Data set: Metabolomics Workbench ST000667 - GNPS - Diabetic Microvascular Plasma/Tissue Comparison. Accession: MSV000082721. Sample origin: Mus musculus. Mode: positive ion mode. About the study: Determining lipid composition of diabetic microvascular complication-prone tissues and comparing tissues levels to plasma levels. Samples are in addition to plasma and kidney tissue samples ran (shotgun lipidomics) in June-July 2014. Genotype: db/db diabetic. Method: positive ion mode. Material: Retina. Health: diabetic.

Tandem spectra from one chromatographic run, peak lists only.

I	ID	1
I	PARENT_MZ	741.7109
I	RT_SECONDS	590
Peak m/z	abundance
439.3742	8
440.3770	14
467.4070	45
468.4118	68
481.4305	7
482.4272	14
495.4404	54
496.4412	100
510.4557	9
523.4706	25
524.4732	77
538.5005	3
547.5198	4
551.4931	9
552.5027	21

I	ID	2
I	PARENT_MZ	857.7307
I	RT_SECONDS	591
Peak m/z	abundance
59.0627	4
116.9697	1
195.0355	10
426.3315	1
674.5170	1
762.4777	1
762.5082	3
762.5405	1
774.5400	4
775.7296	1
792.5236	2
792.5577	4
797.4471	7
798.4939	2
798.5278	1
822.6200	2
827.6450	1
857.7280	100

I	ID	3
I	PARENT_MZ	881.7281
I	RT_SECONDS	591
Peak m/z	abundance
59.0641	13
552.5101	29
680.6404	19
681.6128	10
696.5101	100
759.8022	14
774.5331	10
794.4664	43
799.6333	18
799.6572	29
808.7466	28
821.4102	18
821.6205	7
822.6140	11
823.5833	25
863.8245	18
864.6335	15

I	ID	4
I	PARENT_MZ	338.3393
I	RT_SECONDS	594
Peak m/z	abundance
59.0632	21
69.0746	6
95.0917	7
104.9890	5
104.9969	4
111.1236	10
116.9673	19
127.0782	3
144.0987	13
195.0387	21
201.0412	7
233.1520	11
237.0821	9
277.9610	24
280.0943	51
303.2296	17
321.3171	8
338.3424	100

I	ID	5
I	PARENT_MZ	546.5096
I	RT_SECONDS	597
Peak m/z	abundance
71.0870	1
81.0737	1
123.1163	6
222.7900	1
227.1713	1
403.2231	1
449.3807	1
486.2856	1
509.4581	1
511.3951	1
544.7667	2
546.5105	100

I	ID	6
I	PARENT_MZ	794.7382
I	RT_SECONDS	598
Peak m/z	abundance
286.2431	5
313.2672	5
494.4254	5
495.4274	4
519.4403	5
520.4375	14
521.4520	45
522.4579	91
523.4613	100
534.4553	5
535.4662	10
536.4719	12
537.4755	14
547.4716	6
548.4728	23
549.4791	36
550.4872	27
551.4882	30

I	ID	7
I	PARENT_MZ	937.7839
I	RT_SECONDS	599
Peak m/z	abundance
59.0616	3
507.2624	1
743.4457	2
743.7044	2
743.7305	1
773.6326	2
773.6757	2
797.8748	2
855.6256	4
855.6676	6
877.5912	2
877.6368	13
877.6653	4
877.8018	3
879.5631	3
902.8448	3
902.8666	7
937.7792	100

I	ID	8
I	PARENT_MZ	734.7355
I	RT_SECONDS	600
Peak m/z	abundance
184.0725	31
264.2639	3
278.2856	4
292.3031	17
310.3087	5
320.3280	5
356.9747	3
609.2622	4
627.2876	3
698.7103	13
699.7041	3
716.7256	100
734.7328	31

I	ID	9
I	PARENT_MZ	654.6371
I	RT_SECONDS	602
Peak m/z	abundance
57.0728	9
85.1040	2
87.0444	2
115.0394	2
266.1719	8
367.3214	10
367.3487	10
367.3620	29
381.3713	44
395.3866	100
399.1325	3
409.4096	18
535.5361	53
535.5557	35
637.3229	3
637.6140	44
654.6392	99

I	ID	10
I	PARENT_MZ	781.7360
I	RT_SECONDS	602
Peak m/z	abundance
482.4326	7
494.4247	7
496.4404	13
507.4375	25
508.4417	57
509.4559	47
510.4592	100
521.4566	33
522.4556	71
523.4670	17
524.4728	33
535.4684	36
536.4733	74
537.4855	17
538.4885	35
549.4811	7
550.4909	15
564.5037	10

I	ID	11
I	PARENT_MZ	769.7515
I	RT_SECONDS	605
Peak m/z	abundance
468.4087	3
481.4191	3
482.4321	4
495.4406	38
496.4430	69
509.4542	19
510.4593	34
523.4672	51
524.4736	100
537.4848	4
538.4915	10
551.5013	7
552.5054	18
696.6650	7

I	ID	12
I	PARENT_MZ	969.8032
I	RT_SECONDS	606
Peak m/z	abundance
294.2299	4
313.2801	6
623.5039	60
624.5037	100
695.4834	3
695.5192	5
696.4896	5
774.6549	4
774.6771	5
775.6635	22
811.6559	3
887.6506	5
887.8108	5
909.6676	5
951.5473	5
952.7333	9
952.7623	3
966.6777	3

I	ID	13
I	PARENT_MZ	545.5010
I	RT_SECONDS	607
Peak m/z	abundance
123.1169	5
351.2375	1
381.1857	1
508.9654	4
543.7689	2
545.5005	100

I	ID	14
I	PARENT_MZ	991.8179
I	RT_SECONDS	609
Peak m/z	abundance
797.7784	100
991.8207	70

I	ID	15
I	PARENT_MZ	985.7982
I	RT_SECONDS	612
Peak m/z	abundance
59.0619	4
116.9758	3
195.0363	100
703.5195	10
791.6918	8
826.6888	14
827.6867	28
847.7187	11
851.6948	8
851.7227	5
887.6652	9
903.7309	10
903.7579	9
925.4890	12
925.5641	9
925.7338	12
941.6616	10
941.7072	12

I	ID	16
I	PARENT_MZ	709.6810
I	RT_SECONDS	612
Peak m/z	abundance
59.0624	100
217.0138	9
649.0590	46
691.6787	16

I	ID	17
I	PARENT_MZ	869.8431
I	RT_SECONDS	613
Peak m/z	abundance
547.4728	4
549.4760	1
549.5092	1
573.4778	2
573.5020	1
575.4998	5
577.5547	1
601.5245	2
787.6726	22
796.7540	3
811.8351	1
869.8307	100

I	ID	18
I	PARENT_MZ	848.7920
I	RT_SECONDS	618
Peak m/z	abundance
339.2843	10
547.4753	16
548.4703	24
548.4996	9
549.4810	36
550.4921	36
551.4971	34
553.5096	10
561.4875	9
573.4897	10
574.4898	31
575.5004	64
576.5046	98
577.5092	100
591.5020	9
602.5272	9
813.7086	12
831.7385	20

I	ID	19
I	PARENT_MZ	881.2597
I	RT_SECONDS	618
Peak m/z	abundance
551.4954	8
576.8071	45
577.8078	15
578.7966	26
578.8271	15
579.5342	8
579.8127	22
594.8826	3
608.8548	20
609.8620	31
610.8737	14
614.8978	11
624.5066	20
862.8375	7
877.6910	3
877.7245	71
877.7886	7
881.2545	100

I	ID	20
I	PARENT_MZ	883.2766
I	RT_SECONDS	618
Peak m/z	abundance
578.7982	3
578.8171	8
578.8379	5
579.7935	3
579.8203	37
580.8174	12
580.8430	5
581.8485	8
610.8643	5
610.8850	5
611.8726	8
611.9057	3
612.8819	23
883.2672	100

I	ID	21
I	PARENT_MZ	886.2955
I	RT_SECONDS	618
Peak m/z	abundance
580.8070	2
580.8259	6
581.8318	50
582.8390	7
612.8923	4
613.8896	27
613.9237	2
614.8936	5
869.3716	2
886.2888	100

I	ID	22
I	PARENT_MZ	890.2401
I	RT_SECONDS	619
Peak m/z	abundance
59.0632	7
580.8379	1
581.8690	2
743.1470	1
786.1455	6
829.8185	1
829.9385	1
854.8942	2
890.2398	100

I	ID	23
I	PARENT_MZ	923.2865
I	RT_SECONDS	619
Peak m/z	abundance
293.2270	4
311.2374	5
313.2710	3
339.2882	2
577.5167	100
578.5207	4
623.5001	21
649.5180	20
840.7214	3
905.7499	12

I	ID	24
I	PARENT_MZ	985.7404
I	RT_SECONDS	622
Peak m/z	abundance
195.0393	11
571.4713	2
627.5258	3
651.5392	5
663.4800	5
797.7678	3
798.7675	7
823.7721	4
827.7053	9
839.6847	5
852.6304	2
865.7461	3
902.7151	4
903.7339	100
927.7285	27
927.7650	4
941.7141	6

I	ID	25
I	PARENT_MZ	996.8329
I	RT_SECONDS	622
Peak m/z	abundance
217.0176	10
218.0199	2
311.2364	3
651.5329	26
695.5045	3
801.6917	9
802.6948	100
802.8109	9
979.7689	6

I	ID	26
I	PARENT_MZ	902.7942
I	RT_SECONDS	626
Peak m/z	abundance
59.0620	4
596.8489	2
597.8573	21
598.8705	2
602.5232	2
603.5063	1
603.5317	3
605.5270	2
605.5582	2
612.8876	3
613.8672	4
613.8867	8
629.5251	1
820.8120	3
842.7690	3
865.7328	2
885.7661	2
902.7946	100

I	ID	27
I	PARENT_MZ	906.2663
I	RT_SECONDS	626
Peak m/z	abundance
100.1128	3
264.2586	7
429.0914	6
517.4594	1
603.8152	3
606.8543	2
610.8730	2
618.8731	2
887.8257	2
887.8485	22
887.8750	3
887.8951	5
906.2700	100

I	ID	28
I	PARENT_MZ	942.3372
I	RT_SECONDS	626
Peak m/z	abundance
59.0634	100
794.0303	74

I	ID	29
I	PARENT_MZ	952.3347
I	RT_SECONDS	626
Peak m/z	abundance
59.0636	6
59.0743	1
578.5139	2
603.5293	1
627.5295	4
649.5093	1
651.5539	1
652.5305	1
863.5698	1
952.3354	100

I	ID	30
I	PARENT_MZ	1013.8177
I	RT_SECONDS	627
Peak m/z	abundance
114.0911	3
116.9667	11
152.9841	6
195.0364	100
217.0254	15
879.7470	93
953.6100	24

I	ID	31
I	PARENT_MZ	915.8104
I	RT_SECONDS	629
Peak m/z	abundance
609.8640	8
610.8706	87
611.8771	100
612.8827	63
613.8886	23
614.8918	3
915.8060	11

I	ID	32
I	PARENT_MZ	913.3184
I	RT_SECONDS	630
Peak m/z	abundance
607.8486	4
608.8580	38
609.8636	43
610.8701	38
611.8763	26
612.8820	16
613.8878	7
614.8889	1
910.3876	1
913.3145	100

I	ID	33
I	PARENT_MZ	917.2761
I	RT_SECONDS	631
Peak m/z	abundance
610.9105	2
611.8766	24
612.8810	100
613.8876	77
614.8932	15
914.3885	3

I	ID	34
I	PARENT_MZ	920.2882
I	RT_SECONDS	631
Peak m/z	abundance
612.8799	5
613.8893	42
614.8922	99
615.8957	100
616.8954	5

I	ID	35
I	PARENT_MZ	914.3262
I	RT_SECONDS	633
Peak m/z	abundance
608.8591	3
609.8651	32
610.8714	35
611.8769	27
612.8829	15
613.8896	6
614.8940	1
911.3868	1
914.3235	100

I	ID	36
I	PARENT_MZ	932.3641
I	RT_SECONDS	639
Peak m/z	abundance
551.5129	1
601.5179	3
611.8580	4
611.8796	4
611.8941	7
612.8824	13
612.8953	5
613.9009	10
626.8923	5
627.9097	36
628.9135	23
629.8965	5
629.9282	5
647.4995	4
932.3589	100

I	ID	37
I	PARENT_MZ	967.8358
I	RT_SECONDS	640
Peak m/z	abundance
59.0631	5
882.7614	15
885.7645	1
885.7806	1
907.7517	1
907.7884	1
909.7711	1
909.7921	1
923.7543	2
964.7360	1
967.8362	100

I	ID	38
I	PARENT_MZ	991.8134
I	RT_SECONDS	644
Peak m/z	abundance
724.6902	2
797.7816	100
909.7719	2
991.8093	15

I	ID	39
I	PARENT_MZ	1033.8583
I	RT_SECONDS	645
Peak m/z	abundance
237.0827	5
665.5047	2
797.7825	85
839.8267	100
869.7554	2
1000.7986	3
1033.8578	41

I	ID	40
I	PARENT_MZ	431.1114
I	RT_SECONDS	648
Peak m/z	abundance
116.9678	22
134.9786	4
195.0361	72
237.0835	100
431.1143	8

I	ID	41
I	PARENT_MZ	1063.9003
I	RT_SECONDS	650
Peak m/z	abundance
237.0832	7
797.7781	3
827.8257	100
869.7430	3
869.8346	2
869.8703	8
1063.9026	41

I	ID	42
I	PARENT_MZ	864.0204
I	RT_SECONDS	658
Peak m/z	abundance
563.5406	3
564.5467	24
576.5361	8
578.5159	7
589.5624	9
590.5491	13
590.5724	8
591.5601	4
592.5662	5
696.6651	3
724.7294	4
744.6188	3
752.7154	63
825.8092	100
828.8323	2
846.7944	11

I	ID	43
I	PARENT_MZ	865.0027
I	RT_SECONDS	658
Peak m/z	abundance
551.5234	13
564.5421	13
565.4998	6
565.5291	19
565.5652	13
577.5175	20
579.5325	98
590.5512	45
590.5699	13
591.5137	7
591.5562	95
593.5612	20
605.5461	30
806.5825	100
829.8199	16
847.6895	16
847.7902	8
847.8292	32

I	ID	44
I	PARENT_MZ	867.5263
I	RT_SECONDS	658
Peak m/z	abundance
579.5304	100
580.5361	34

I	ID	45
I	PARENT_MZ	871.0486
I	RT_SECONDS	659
Peak m/z	abundance
579.5280	9
580.5320	37
581.5375	85
582.5411	100
583.5428	63

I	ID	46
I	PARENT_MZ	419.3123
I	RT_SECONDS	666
Peak m/z	abundance
85.1027	18
149.0236	100
186.9945	29
195.0380	39
254.9821	36
269.0033	32
275.1600	18
293.1754	22
298.9421	23
314.9885	30
336.9883	21
337.1671	16
340.9344	15
358.9421	18
358.9569	17
359.0179	15
359.0330	24
419.3172	98

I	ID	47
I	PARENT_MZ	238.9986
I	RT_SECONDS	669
Peak m/z	abundance
105.0351	6
116.9676	12
152.8924	5
197.0429	14
238.9997	100

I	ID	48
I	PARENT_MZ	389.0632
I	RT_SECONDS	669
Peak m/z	abundance
116.9679	32
134.9789	5
152.9883	3
195.0357	100
371.0534	19
389.0620	9

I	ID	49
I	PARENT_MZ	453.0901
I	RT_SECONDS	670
Peak m/z	abundance
217.0159	30
259.0652	100
453.0910	31

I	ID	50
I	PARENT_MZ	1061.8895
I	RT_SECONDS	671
Peak m/z	abundance
237.0833	6
825.8107	100
867.8626	25
1061.8888	33

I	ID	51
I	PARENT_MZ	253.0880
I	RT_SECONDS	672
Peak m/z	abundance
59.0633	38
88.9374	3
114.9528	3
116.9684	76
134.9787	7
152.9899	3
195.0362	100
253.0893	12

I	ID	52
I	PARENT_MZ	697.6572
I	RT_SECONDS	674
Peak m/z	abundance
59.0631	60
195.0381	2
559.4225	3
599.4877	2
697.6558	100

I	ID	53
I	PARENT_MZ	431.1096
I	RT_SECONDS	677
Peak m/z	abundance
116.9683	19
134.9788	4
195.0358	70
237.0827	100
431.1133	9

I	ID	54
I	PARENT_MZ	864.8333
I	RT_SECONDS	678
Peak m/z	abundance
535.4920	3
549.4844	12
563.5363	11
565.5527	31
577.5173	12
579.5306	3
591.5680	100
593.5832	55
607.5828	3
619.5927	2
619.6099	2
621.6227	4
782.5651	2
806.5601	7
838.6204	2
847.8065	18
864.8305	90

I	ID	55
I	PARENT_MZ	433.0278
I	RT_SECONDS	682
Peak m/z	abundance
104.9928	10
186.9932	25
195.0303	4
217.0164	11
221.0062	8
237.0783	3
238.0856	4
238.2543	4
238.9990	100
239.0908	12
257.0029	3
263.0535	5
268.9328	3
268.9973	34
345.0509	5
350.9546	3
350.9965	4
433.0232	48

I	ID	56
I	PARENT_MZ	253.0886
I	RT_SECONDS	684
Peak m/z	abundance
59.0632	39
88.9375	4
114.9538	4
116.9686	79
134.9796	7
152.9885	3
195.0362	100
253.0883	13

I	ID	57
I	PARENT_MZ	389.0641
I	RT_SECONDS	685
Peak m/z	abundance
116.9684	29
134.9795	4
195.0359	100
371.0535	19
389.0620	7

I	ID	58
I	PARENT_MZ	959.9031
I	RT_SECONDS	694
Peak m/z	abundance
59.0631	4
681.4774	1
765.5208	3
817.8453	1
821.7581	1
835.9045	1
869.8400	1
877.7080	1
877.8334	1
881.8822	3
881.9199	1
899.5085	2
899.9255	2
924.9987	1
942.9366	2
943.0078	1
943.0425	2
959.9058	100

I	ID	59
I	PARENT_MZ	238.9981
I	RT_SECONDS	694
Peak m/z	abundance
62.9832	1
80.9513	1
105.0354	2
105.0407	1
116.9701	11
117.9744	2
118.9798	4
122.9879	1
152.8906	2
163.0795	5
180.9801	9
195.0367	2
196.0398	5
196.9478	4
197.0414	8
238.9992	100

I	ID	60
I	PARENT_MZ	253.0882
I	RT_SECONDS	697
Peak m/z	abundance
59.0634	42
88.9381	3
114.9531	3
116.9686	77
134.9785	6
152.9895	3
195.0360	100
253.0899	12
